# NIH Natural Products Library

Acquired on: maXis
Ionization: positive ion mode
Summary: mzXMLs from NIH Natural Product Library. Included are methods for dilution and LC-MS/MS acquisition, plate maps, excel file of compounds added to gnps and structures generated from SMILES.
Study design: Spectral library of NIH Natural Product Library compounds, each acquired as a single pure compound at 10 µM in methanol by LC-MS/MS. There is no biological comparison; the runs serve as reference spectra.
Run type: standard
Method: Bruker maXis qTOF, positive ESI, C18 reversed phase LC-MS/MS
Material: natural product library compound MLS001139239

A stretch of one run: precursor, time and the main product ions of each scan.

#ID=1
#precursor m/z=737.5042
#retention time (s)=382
	[137.136, 122]
	[175.037, 139]
	[281.175, 102]
	[364.971, 119]
	[371.165, 122]
	[376.854, 95]
	[382.863, 99]
	[388.793, 139]
	[439.172, 95]
	[737.500, 999]

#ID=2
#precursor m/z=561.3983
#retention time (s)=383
	[240.837, 29]
	[326.325, 32]
	[349.187, 29]
	[350.807, 35]
	[393.210, 37]
	[457.498, 37]
	[476.791, 29]
	[529.146, 34]
	[559.388, 33]
	[561.399, 999]

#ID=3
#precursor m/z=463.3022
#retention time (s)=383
	[186.087, 55]
	[215.093, 55]
	[218.077, 53]
	[337.176, 60]
	[341.832, 75]
	[377.187, 138]
	[385.301, 53]
	[421.186, 67]
	[452.362, 77]
	[463.304, 999]

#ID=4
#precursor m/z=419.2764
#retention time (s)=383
	[127.036, 126]
	[133.062, 118]
	[171.069, 154]
	[278.189, 118]
	[281.886, 118]
	[284.260, 107]
	[292.139, 171]
	[321.157, 168]
	[333.167, 219]
	[419.277, 999]

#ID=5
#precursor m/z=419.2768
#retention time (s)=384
	[156.075, 162]
	[170.022, 174]
	[171.067, 360]
	[179.003, 267]
	[184.888, 150]
	[293.130, 271]
	[333.162, 170]
	[390.088, 117]
	[417.338, 166]
	[419.280, 999]

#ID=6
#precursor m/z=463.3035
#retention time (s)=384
	[154.906, 157]
	[278.009, 157]
	[280.114, 157]
	[289.139, 173]
	[348.131, 185]
	[377.212, 157]
	[385.288, 294]
	[399.142, 189]
	[401.105, 165]
	[463.306, 999]

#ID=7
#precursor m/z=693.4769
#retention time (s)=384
	[294.857, 146]
	[357.816, 140]
	[371.164, 256]
	[406.168, 157]
	[454.446, 178]
	[458.793, 128]
	[517.788, 134]
	[685.308, 137]
	[691.528, 137]
	[693.478, 999]

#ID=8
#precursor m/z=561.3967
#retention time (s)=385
	[198.086, 277]
	[220.921, 266]
	[278.886, 219]
	[310.177, 243]
	[360.834, 214]
	[371.099, 237]
	[374.862, 214]
	[481.268, 260]
	[543.321, 237]
	[561.401, 999]

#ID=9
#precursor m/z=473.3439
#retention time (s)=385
	[187.102, 48]
	[212.126, 46]
	[219.010, 45]
	[305.161, 91]
	[327.987, 45]
	[353.188, 56]
	[447.265, 45]
	[451.877, 67]
	[452.178, 50]
	[473.343, 999]

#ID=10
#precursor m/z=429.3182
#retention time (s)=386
	[158.960, 80]
	[224.804, 76]
	[227.981, 76]
	[301.959, 109]
	[311.298, 215]
	[323.214, 80]
	[371.152, 74]
	[373.171, 72]
	[427.305, 103]
	[429.320, 999]

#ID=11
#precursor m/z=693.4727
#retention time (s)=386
	[200.951, 353]
	[288.919, 231]
	[341.779, 380]
	[347.191, 272]
	[349.141, 285]
	[371.159, 279]
	[404.828, 231]
	[422.276, 285]
	[474.991, 292]
	[693.477, 999]

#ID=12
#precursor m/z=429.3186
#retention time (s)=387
	[118.973, 97]
	[125.058, 88]
	[130.035, 93]
	[139.086, 93]
	[214.909, 81]
	[261.126, 133]
	[285.112, 91]
	[311.291, 273]
	[314.305, 81]
	[429.318, 999]

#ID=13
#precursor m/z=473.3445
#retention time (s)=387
	[162.051, 187]
	[177.130, 183]
	[185.150, 221]
	[195.081, 183]
	[196.030, 157]
	[281.254, 176]
	[369.164, 157]
	[429.286, 153]
	[439.032, 161]
	[473.343, 999]

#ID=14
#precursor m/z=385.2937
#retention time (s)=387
	[145.857, 213]
	[178.901, 156]
	[215.096, 174]
	[217.103, 204]
	[239.082, 126]
	[299.081, 165]
	[307.242, 195]
	[372.303, 204]
	[378.879, 213]
	[385.289, 999]

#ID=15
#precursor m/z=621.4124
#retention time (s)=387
	[334.180, 273]
	[339.219, 286]
	[347.169, 266]
	[350.272, 293]
	[398.716, 360]
	[456.752, 273]
	[557.228, 286]
	[619.321, 646]
	[619.425, 999]
	[621.416, 519]

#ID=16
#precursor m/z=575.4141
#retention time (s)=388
	[129.994, 777]
	[250.195, 999]
	[289.179, 688]
	[302.118, 710]
	[347.406, 777]
	[374.064, 710]
	[383.254, 910]
	[386.949, 688]
	[437.078, 710]
	[575.407, 910]

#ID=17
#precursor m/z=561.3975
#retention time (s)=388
	[184.882, 35]
	[269.879, 38]
	[287.868, 35]
	[293.174, 89]
	[328.806, 35]
	[371.175, 53]
	[374.776, 45]
	[396.847, 40]
	[418.485, 37]
	[561.396, 999]

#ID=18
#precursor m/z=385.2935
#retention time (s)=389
	[159.176, 106]
	[172.988, 123]
	[245.769, 97]
	[287.112, 94]
	[323.117, 74]
	[324.317, 80]
	[337.159, 89]
	[339.223, 92]
	[379.888, 109]
	[385.292, 999]

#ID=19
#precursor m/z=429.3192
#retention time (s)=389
	[169.081, 326]
	[293.180, 622]
	[309.280, 296]
	[311.294, 856]
	[372.161, 347]
	[373.164, 347]
	[376.837, 316]
	[390.796, 438]
	[403.196, 296]
	[429.321, 999]

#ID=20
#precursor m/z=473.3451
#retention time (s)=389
	[145.017, 340]
	[147.112, 340]
	[148.819, 423]
	[155.055, 354]
	[244.940, 375]
	[269.052, 298]
	[315.157, 284]
	[330.276, 284]
	[345.232, 333]
	[473.343, 999]

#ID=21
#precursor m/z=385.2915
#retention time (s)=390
	[149.062, 248]
	[221.095, 300]
	[277.104, 248]
	[374.272, 44]
	[385.293, 999]

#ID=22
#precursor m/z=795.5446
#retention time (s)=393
	[235.981, 183]
	[356.864, 121]
	[357.134, 127]
	[371.167, 134]
	[374.923, 121]
	[388.859, 153]
	[475.188, 166]
	[658.672, 124]
	[695.233, 124]
	[795.543, 999]

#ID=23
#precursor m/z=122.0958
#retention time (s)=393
	[106.066, 839]
	[107.077, 999]
	[108.076, 468]
	[122.098, 383]

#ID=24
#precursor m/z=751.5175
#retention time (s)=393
	[250.176, 59]
	[414.165, 58]
	[496.920, 57]
	[544.839, 49]
	[569.319, 87]
	[680.456, 51]
	[709.385, 103]
	[710.429, 67]
	[711.386, 94]
	[751.516, 999]

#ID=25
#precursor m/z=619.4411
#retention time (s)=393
	[149.823, 483]
	[213.078, 449]
	[238.916, 382]
	[279.135, 438]
	[297.195, 427]
	[337.105, 404]
	[346.903, 449]
	[354.859, 449]
	[393.157, 427]
	[619.449, 999]

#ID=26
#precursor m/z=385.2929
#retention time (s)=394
	[97.062, 96]
	[109.066, 125]
	[113.072, 90]
	[128.057, 133]
	[189.909, 94]
	[242.892, 78]
	[246.876, 143]
	[300.071, 104]
	[382.130, 88]
	[385.292, 999]

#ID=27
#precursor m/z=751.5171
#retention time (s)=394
	[156.992, 55]
	[306.104, 41]
	[701.899, 47]
	[709.370, 89]
	[709.426, 107]
	[710.385, 95]
	[711.378, 96]
	[712.373, 74]
	[721.758, 48]
	[751.519, 999]

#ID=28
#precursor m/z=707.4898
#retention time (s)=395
	[129.983, 47]
	[147.859, 54]
	[350.169, 41]
	[371.146, 65]
	[372.165, 55]
	[459.211, 44]
	[500.685, 44]
	[560.467, 43]
	[671.329, 44]
	[707.490, 999]

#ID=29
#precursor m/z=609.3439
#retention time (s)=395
	[158.963, 229]
	[162.133, 300]
	[271.163, 281]
	[281.047, 268]
	[316.169, 379]
	[349.034, 340]
	[355.065, 242]
	[500.058, 235]
	[606.423, 235]
	[609.339, 999]

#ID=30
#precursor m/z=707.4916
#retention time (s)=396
	[112.956, 24]
	[287.156, 25]
	[371.164, 24]
	[371.195, 24]
	[371.962, 24]
	[514.745, 23]
	[552.022, 24]
	[635.445, 23]
	[652.882, 29]
	[707.490, 999]

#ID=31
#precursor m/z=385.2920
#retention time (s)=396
	[105.070, 143]
	[145.024, 157]
	[156.987, 126]
	[158.958, 140]
	[182.060, 182]
	[224.008, 122]
	[309.195, 129]
	[310.198, 136]
	[382.418, 154]
	[385.296, 999]

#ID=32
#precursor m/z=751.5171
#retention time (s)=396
	[372.185, 273]
	[388.200, 237]
	[478.857, 268]
	[653.324, 310]
	[693.353, 284]
	[709.382, 631]
	[710.382, 305]
	[711.387, 715]
	[712.389, 389]
	[751.519, 999]

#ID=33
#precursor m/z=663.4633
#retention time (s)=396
	[226.961, 30]
	[417.013, 28]
	[428.698, 33]
	[481.258, 32]
	[496.282, 33]
	[562.212, 31]
	[576.702, 37]
	[590.855, 30]
	[602.572, 29]
	[663.468, 999]

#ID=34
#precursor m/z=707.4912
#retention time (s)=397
	[175.956, 74]
	[258.044, 66]
	[268.736, 88]
	[295.355, 66]
	[419.353, 66]
	[433.831, 83]
	[566.850, 69]
	[585.457, 76]
	[705.493, 74]
	[707.491, 999]

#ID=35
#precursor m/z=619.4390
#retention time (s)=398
	[269.810, 28]
	[370.872, 32]
	[371.165, 33]
	[395.191, 29]
	[437.255, 33]
	[457.936, 28]
	[518.041, 32]
	[536.725, 32]
	[552.817, 33]
	[619.439, 999]

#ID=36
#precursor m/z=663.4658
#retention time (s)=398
	[135.000, 39]
	[164.108, 43]
	[377.256, 44]
	[450.149, 48]
	[481.266, 50]
	[522.121, 39]
	[535.739, 45]
	[559.604, 50]
	[661.449, 61]
	[663.466, 999]

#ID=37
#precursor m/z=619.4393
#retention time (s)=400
	[161.133, 32]
	[168.900, 28]
	[333.176, 27]
	[360.062, 31]
	[430.008, 37]
	[437.238, 28]
	[465.917, 27]
	[532.712, 28]
	[587.433, 27]
	[619.440, 999]

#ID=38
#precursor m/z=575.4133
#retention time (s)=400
	[173.082, 23]
	[282.176, 25]
	[282.279, 24]
	[293.064, 25]
	[357.946, 24]
	[393.208, 26]
	[394.213, 25]
	[517.311, 24]
	[567.950, 32]
	[575.415, 999]

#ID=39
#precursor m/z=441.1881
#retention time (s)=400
	[123.114, 867]
	[131.054, 754]
	[135.046, 811]
	[137.031, 980]
	[165.042, 999]
	[184.892, 773]
	[196.928, 754]
	[229.200, 811]
	[367.102, 773]
	[371.165, 754]

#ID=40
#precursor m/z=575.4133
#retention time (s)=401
	[131.992, 16]
	[173.082, 20]
	[182.958, 17]
	[303.892, 17]
	[306.002, 20]
	[358.708, 19]
	[371.159, 17]
	[393.214, 37]
	[499.812, 17]
	[575.413, 999]

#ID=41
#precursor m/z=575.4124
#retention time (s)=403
	[129.985, 116]
	[187.095, 86]
	[250.923, 91]
	[277.174, 95]
	[313.206, 89]
	[371.168, 84]
	[393.199, 97]
	[488.843, 86]
	[506.317, 88]
	[575.414, 999]

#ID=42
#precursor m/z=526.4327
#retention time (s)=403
	[120.088, 634]
	[151.098, 745]
	[173.075, 761]
	[175.100, 999]
	[245.156, 745]
	[252.872, 650]
	[345.070, 666]
	[371.156, 729]
	[481.229, 634]
	[484.229, 634]

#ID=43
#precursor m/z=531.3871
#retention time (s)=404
	[104.997, 87]
	[107.969, 75]
	[174.087, 87]
	[182.092, 93]
	[186.891, 75]
	[187.144, 80]
	[266.120, 75]
	[494.664, 76]
	[529.416, 75]
	[531.390, 999]

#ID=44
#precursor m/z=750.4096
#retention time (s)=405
	[284.858, 168]
	[693.332, 143]
	[694.352, 201]
	[695.375, 149]
	[709.381, 999]
	[710.391, 393]
	[710.454, 152]
	[711.385, 387]
	[712.382, 161]
	[714.293, 152]

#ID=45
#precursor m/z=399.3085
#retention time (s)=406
	[111.005, 86]
	[187.144, 79]
	[200.134, 91]
	[277.008, 84]
	[283.261, 93]
	[290.878, 105]
	[313.140, 74]
	[353.365, 93]
	[354.855, 93]
	[399.309, 999]

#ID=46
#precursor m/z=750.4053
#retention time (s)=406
	[303.945, 229]
	[411.161, 234]
	[584.799, 214]
	[659.674, 229]
	[695.362, 219]
	[696.389, 229]
	[709.386, 960]
	[710.384, 999]
	[711.369, 614]
	[712.413, 322]

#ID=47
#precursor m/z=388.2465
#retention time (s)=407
	[110.074, 431]
	[121.102, 999]
	[122.089, 449]
	[134.097, 477]
	[147.097, 486]
	[153.907, 431]
	[176.114, 504]
	[177.120, 467]
	[276.115, 440]
	[296.331, 458]

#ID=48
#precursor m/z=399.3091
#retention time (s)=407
	[99.081, 89]
	[164.121, 86]
	[189.000, 72]
	[195.106, 74]
	[264.796, 66]
	[282.919, 64]
	[283.256, 112]
	[320.868, 86]
	[340.354, 64]
	[399.309, 999]

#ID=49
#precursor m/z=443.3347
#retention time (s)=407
	[128.955, 77]
	[133.099, 101]
	[187.784, 105]
	[215.122, 81]
	[227.036, 77]
	[259.260, 101]
	[304.736, 75]
	[355.226, 105]
	[423.427, 90]
	[443.332, 999]

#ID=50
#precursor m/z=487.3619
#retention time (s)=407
	[156.100, 101]
	[157.835, 122]
	[174.084, 145]
	[210.081, 104]
	[211.150, 117]
	[313.195, 125]
	[317.905, 96]
	[407.227, 96]
	[479.109, 119]
	[487.363, 999]

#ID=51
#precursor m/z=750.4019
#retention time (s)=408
	[160.008, 108]
	[240.762, 108]
	[366.733, 121]
	[388.235, 195]
	[389.267, 108]
	[693.354, 150]
	[709.380, 999]
	[710.376, 233]
	[711.383, 222]
	[712.391, 146]

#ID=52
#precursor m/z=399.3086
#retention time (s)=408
	[111.119, 129]
	[121.065, 123]
	[185.004, 94]
	[229.086, 102]
	[283.266, 129]
	[287.129, 110]
	[329.113, 115]
	[385.182, 76]
	[395.402, 76]
	[399.309, 999]

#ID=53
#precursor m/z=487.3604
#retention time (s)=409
	[216.921, 72]
	[217.097, 83]
	[228.177, 79]
	[312.305, 77]
	[367.202, 74]
	[405.241, 76]
	[408.196, 70]
	[445.676, 96]
	[485.789, 107]
	[487.359, 999]

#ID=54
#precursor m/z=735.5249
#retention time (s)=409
	[129.987, 237]
	[184.886, 243]
	[226.953, 277]
	[242.917, 219]
	[306.908, 294]
	[371.179, 283]
	[444.824, 219]
	[517.684, 248]
	[687.812, 214]
	[735.520, 999]

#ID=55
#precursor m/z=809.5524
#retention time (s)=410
	[105.058, 763]
	[129.987, 749]
	[189.145, 610]
	[320.950, 555]
	[327.101, 555]
	[382.834, 721]
	[385.190, 610]
	[467.169, 555]
	[583.884, 999]
	[586.807, 596]

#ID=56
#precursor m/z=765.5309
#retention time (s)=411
	[125.059, 54]
	[292.864, 59]
	[299.261, 57]
	[371.164, 54]
	[386.175, 60]
	[441.254, 75]
	[567.068, 55]
	[684.886, 57]
	[763.215, 60]
	[765.533, 999]

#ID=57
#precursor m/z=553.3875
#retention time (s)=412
	[153.135, 386]
	[162.935, 403]
	[171.101, 368]
	[184.890, 298]
	[313.184, 999]
	[400.005, 386]
	[421.659, 430]
	[498.296, 350]
	[510.850, 350]
	[514.365, 430]

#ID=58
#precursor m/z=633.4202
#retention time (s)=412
	[144.926, 367]
	[150.025, 367]
	[173.020, 299]
	[233.043, 307]
	[256.971, 341]
	[263.806, 333]
	[331.272, 307]
	[385.143, 299]
	[401.228, 333]
	[633.416, 999]

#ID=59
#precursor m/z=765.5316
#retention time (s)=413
	[158.963, 168]
	[174.074, 96]
	[287.193, 92]
	[311.135, 110]
	[385.180, 140]
	[598.976, 96]
	[661.433, 90]
	[674.414, 86]
	[724.488, 106]
	[765.531, 999]

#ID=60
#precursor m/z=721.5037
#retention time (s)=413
	[139.820, 86]
	[227.006, 79]
	[276.124, 88]
	[366.215, 81]
	[381.313, 85]
	[510.126, 102]
	[526.328, 100]
	[713.244, 98]
	[718.970, 81]
	[721.509, 999]

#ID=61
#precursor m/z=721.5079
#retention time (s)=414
	[121.064, 48]
	[157.064, 57]
	[202.965, 40]
	[315.783, 40]
	[374.307, 64]
	[377.916, 41]
	[408.191, 40]
	[511.822, 57]
	[592.389, 40]
	[721.505, 999]

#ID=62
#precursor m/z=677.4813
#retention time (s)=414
	[158.963, 48]
	[254.165, 47]
	[259.950, 45]
	[273.195, 48]
	[353.287, 60]
	[365.107, 48]
	[531.665, 58]
	[675.501, 47]
	[675.760, 49]
	[677.482, 999]

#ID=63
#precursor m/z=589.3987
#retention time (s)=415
	[213.950, 644]
	[235.911, 547]
	[255.242, 725]
	[301.783, 580]
	[332.864, 741]
	[368.217, 596]
	[437.882, 628]
	[474.467, 532]
	[587.388, 999]
	[587.593, 660]

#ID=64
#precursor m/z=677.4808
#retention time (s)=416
	[177.109, 24]
	[268.840, 35]
	[337.916, 26]
	[371.152, 27]
	[481.253, 25]
	[565.420, 31]
	[632.296, 27]
	[635.880, 31]
	[675.935, 27]
	[677.484, 999]

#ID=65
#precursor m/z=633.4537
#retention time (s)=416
	[109.105, 97]
	[155.971, 99]
	[158.990, 94]
	[185.156, 106]
	[200.951, 108]
	[451.083, 99]
	[476.807, 148]
	[522.772, 94]
	[631.420, 94]
	[633.458, 999]

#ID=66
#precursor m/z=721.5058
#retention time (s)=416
	[151.970, 175]
	[205.012, 140]
	[226.963, 133]
	[256.923, 168]
	[288.926, 140]
	[420.115, 133]
	[500.773, 161]
	[623.081, 193]
	[663.440, 144]
	[721.502, 999]

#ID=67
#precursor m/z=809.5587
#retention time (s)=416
	[161.012, 164]
	[242.851, 134]
	[365.308, 145]
	[375.304, 149]
	[385.178, 167]
	[415.782, 142]
	[425.275, 174]
	[618.336, 196]
	[807.649, 142]
	[809.554, 999]

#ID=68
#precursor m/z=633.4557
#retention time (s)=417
	[184.890, 19]
	[226.952, 19]
	[353.353, 20]
	[357.363, 22]
	[358.768, 21]
	[381.993, 21]
	[416.346, 25]
	[425.132, 19]
	[598.893, 22]
	[633.454, 999]

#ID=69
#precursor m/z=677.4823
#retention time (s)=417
	[107.969, 146]
	[168.991, 126]
	[215.134, 137]
	[262.153, 146]
	[301.040, 155]
	[311.247, 143]
	[351.264, 137]
	[480.111, 135]
	[501.584, 126]
	[677.481, 999]

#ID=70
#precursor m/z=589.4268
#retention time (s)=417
	[109.101, 56]
	[185.082, 50]
	[226.955, 57]
	[318.835, 65]
	[393.215, 124]
	[420.801, 65]
	[437.382, 58]
	[528.331, 56]
	[586.917, 70]
	[589.428, 999]

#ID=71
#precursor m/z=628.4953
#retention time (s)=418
	[133.089, 768]
	[134.083, 999]
	[184.888, 884]
	[186.893, 864]
	[215.087, 922]
	[259.825, 788]
	[283.133, 903]
	[301.147, 845]
	[334.850, 884]
	[437.262, 807]

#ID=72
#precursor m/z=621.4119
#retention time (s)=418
	[147.018, 450]
	[186.078, 328]
	[186.983, 389]
	[203.101, 359]
	[210.881, 351]
	[283.270, 328]
	[310.124, 336]
	[372.199, 458]
	[619.353, 351]
	[621.411, 999]

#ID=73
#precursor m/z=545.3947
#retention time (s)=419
	[144.998, 148]
	[177.080, 183]
	[241.993, 175]
	[318.047, 159]
	[341.217, 198]
	[349.187, 155]
	[415.754, 202]
	[501.679, 225]
	[542.501, 163]
	[545.402, 999]

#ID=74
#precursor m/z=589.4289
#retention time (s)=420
	[133.087, 36]
	[184.887, 60]
	[236.905, 40]
	[297.855, 36]
	[454.179, 40]
	[534.285, 42]
	[553.262, 40]
	[556.370, 41]
	[587.603, 44]
	[589.431, 999]

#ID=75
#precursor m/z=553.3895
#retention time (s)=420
	[129.992, 350]
	[164.049, 375]
	[191.190, 262]
	[223.088, 244]
	[263.199, 250]
	[302.219, 262]
	[313.181, 999]
	[314.182, 337]
	[425.223, 281]
	[448.117, 231]

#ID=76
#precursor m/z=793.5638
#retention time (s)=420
	[250.142, 197]
	[264.935, 197]
	[297.148, 202]
	[341.776, 202]
	[433.400, 233]
	[509.659, 202]
	[537.395, 309]
	[599.303, 220]
	[729.946, 197]
	[793.569, 999]

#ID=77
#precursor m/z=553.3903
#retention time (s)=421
	[207.106, 168]
	[263.192, 143]
	[298.352, 143]
	[313.182, 999]
	[314.191, 221]
	[315.183, 193]
	[369.187, 168]
	[550.644, 164]
	[550.689, 161]
	[551.647, 189]

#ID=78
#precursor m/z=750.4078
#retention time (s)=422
	[448.799, 100]
	[639.277, 100]
	[654.329, 112]
	[655.334, 127]
	[693.342, 245]
	[695.356, 112]
	[709.378, 999]
	[710.380, 453]
	[711.384, 421]
	[712.370, 186]

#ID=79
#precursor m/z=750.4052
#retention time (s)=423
	[632.442, 122]
	[652.932, 126]
	[654.317, 120]
	[693.337, 365]
	[695.352, 177]
	[709.209, 110]
	[709.375, 999]
	[710.382, 319]
	[711.381, 552]
	[712.386, 223]

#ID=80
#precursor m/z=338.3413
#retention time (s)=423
	[119.099, 396]
	[121.067, 301]
	[123.116, 325]
	[152.105, 317]
	[165.086, 301]
	[195.090, 745]
	[197.093, 325]
	[200.937, 468]
	[224.127, 999]
	[336.246, 491]

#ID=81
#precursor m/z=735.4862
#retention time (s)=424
	[184.888, 324]
	[226.952, 229]
	[265.940, 240]
	[313.174, 223]
	[354.251, 201]
	[375.251, 212]
	[386.038, 206]
	[422.775, 201]
	[544.876, 251]
	[735.486, 999]

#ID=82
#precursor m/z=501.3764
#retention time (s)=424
	[131.090, 98]
	[149.057, 85]
	[155.929, 92]
	[179.969, 89]
	[305.171, 107]
	[419.227, 87]
	[454.319, 98]
	[459.352, 87]
	[462.544, 140]
	[501.377, 999]

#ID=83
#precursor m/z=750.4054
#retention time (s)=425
	[387.199, 177]
	[447.158, 127]
	[631.423, 147]
	[693.349, 460]
	[694.348, 173]
	[695.343, 161]
	[709.383, 999]
	[710.392, 990]
	[711.380, 343]
	[712.373, 375]

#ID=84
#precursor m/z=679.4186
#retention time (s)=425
	[184.889, 228]
	[200.946, 140]
	[295.106, 130]
	[311.299, 175]
	[341.162, 186]
	[485.763, 137]
	[596.373, 137]
	[677.481, 280]
	[677.547, 140]
	[679.418, 999]

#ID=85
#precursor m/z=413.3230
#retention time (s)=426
	[124.992, 116]
	[217.101, 77]
	[283.077, 101]
	[297.282, 127]
	[301.069, 77]
	[311.301, 107]
	[362.125, 136]
	[375.074, 142]
	[380.300, 95]
	[413.326, 999]

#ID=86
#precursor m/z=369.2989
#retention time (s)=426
	[202.181, 259]
	[273.077, 241]
	[283.264, 259]
	[293.161, 321]
	[295.243, 250]
	[311.220, 178]
	[324.322, 241]
	[369.299, 999]

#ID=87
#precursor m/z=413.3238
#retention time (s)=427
	[105.943, 241]
	[139.989, 208]
	[149.016, 208]
	[171.137, 154]
	[184.882, 171]
	[229.197, 312]
	[309.203, 191]
	[371.168, 171]
	[402.214, 204]
	[413.321, 999]

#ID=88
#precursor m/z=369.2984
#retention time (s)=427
	[115.008, 356]
	[175.147, 293]
	[184.882, 231]
	[185.882, 250]
	[217.869, 412]
	[224.130, 225]
	[253.268, 237]
	[301.134, 231]
	[364.301, 194]
	[369.299, 999]

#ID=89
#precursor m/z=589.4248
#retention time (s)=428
	[107.963, 287]
	[135.072, 268]
	[138.063, 320]
	[184.900, 405]
	[275.083, 274]
	[473.302, 340]
	[502.513, 268]
	[504.987, 287]
	[518.803, 327]
	[589.418, 999]

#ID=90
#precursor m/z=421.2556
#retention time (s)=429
	[97.101, 352]
	[121.095, 288]
	[153.051, 999]
	[154.062, 352]
	[213.011, 288]
	[284.783, 288]
	[319.172, 336]
	[322.152, 280]
	[375.177, 360]
	[421.257, 312]

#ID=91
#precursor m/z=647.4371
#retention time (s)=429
	[233.052, 213]
	[252.267, 213]
	[292.123, 203]
	[313.174, 203]
	[332.842, 198]
	[373.148, 187]
	[420.797, 245]
	[474.142, 208]
	[574.738, 193]
	[647.440, 999]

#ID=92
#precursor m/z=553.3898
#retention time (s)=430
	[186.075, 160]
	[313.182, 999]
	[314.187, 310]
	[385.201, 163]
	[419.165, 150]
	[550.750, 191]
	[551.343, 166]
	[551.360, 160]
	[551.418, 156]
	[551.635, 223]

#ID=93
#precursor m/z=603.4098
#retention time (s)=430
	[221.975, 198]
	[373.068, 202]
	[410.023, 135]
	[463.176, 159]
	[495.266, 135]
	[543.395, 131]
	[574.500, 139]
	[599.423, 174]
	[601.257, 151]
	[603.406, 999]

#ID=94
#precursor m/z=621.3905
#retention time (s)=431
	[145.060, 376]
	[217.085, 472]
	[220.938, 430]
	[288.206, 548]
	[298.108, 505]
	[339.132, 483]
	[443.762, 472]
	[553.383, 999]
	[558.819, 408]
	[612.185, 440]

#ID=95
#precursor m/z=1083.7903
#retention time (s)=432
	[152.021, 219]
	[184.885, 224]
	[243.952, 214]
	[313.179, 999]
	[553.256, 257]
	[553.388, 719]
	[554.399, 604]
	[555.396, 357]
	[592.060, 205]
	[637.005, 200]

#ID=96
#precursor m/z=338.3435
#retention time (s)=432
	[97.102, 979]
	[107.048, 693]
	[135.109, 897]
	[139.110, 999]
	[150.084, 184]
	[199.164, 428]
	[224.124, 754]
	[248.137, 999]
	[257.249, 754]
	[258.316, 204]

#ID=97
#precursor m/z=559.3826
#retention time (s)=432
	[98.002, 390]
	[158.963, 360]
	[186.888, 308]
	[207.878, 323]
	[226.949, 308]
	[275.176, 376]
	[371.166, 406]
	[407.107, 360]
	[513.372, 338]
	[559.383, 999]

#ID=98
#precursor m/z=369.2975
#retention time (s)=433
	[111.106, 421]
	[118.079, 333]
	[149.076, 450]
	[156.952, 333]
	[187.048, 313]
	[199.049, 490]
	[243.010, 362]
	[268.025, 313]
	[324.332, 353]
	[369.301, 999]

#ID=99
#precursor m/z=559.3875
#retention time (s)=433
	[158.960, 113]
	[171.961, 122]
	[197.980, 110]
	[210.082, 116]
	[331.240, 128]
	[371.153, 150]
	[493.037, 128]
	[502.388, 110]
	[556.432, 122]
	[559.385, 999]

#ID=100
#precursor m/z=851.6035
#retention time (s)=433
	[158.962, 519]
	[192.104, 272]
	[297.821, 329]
	[342.800, 266]
	[382.305, 278]
	[460.303, 392]
	[553.408, 487]
	[563.704, 316]
	[783.122, 266]
	[851.602, 999]
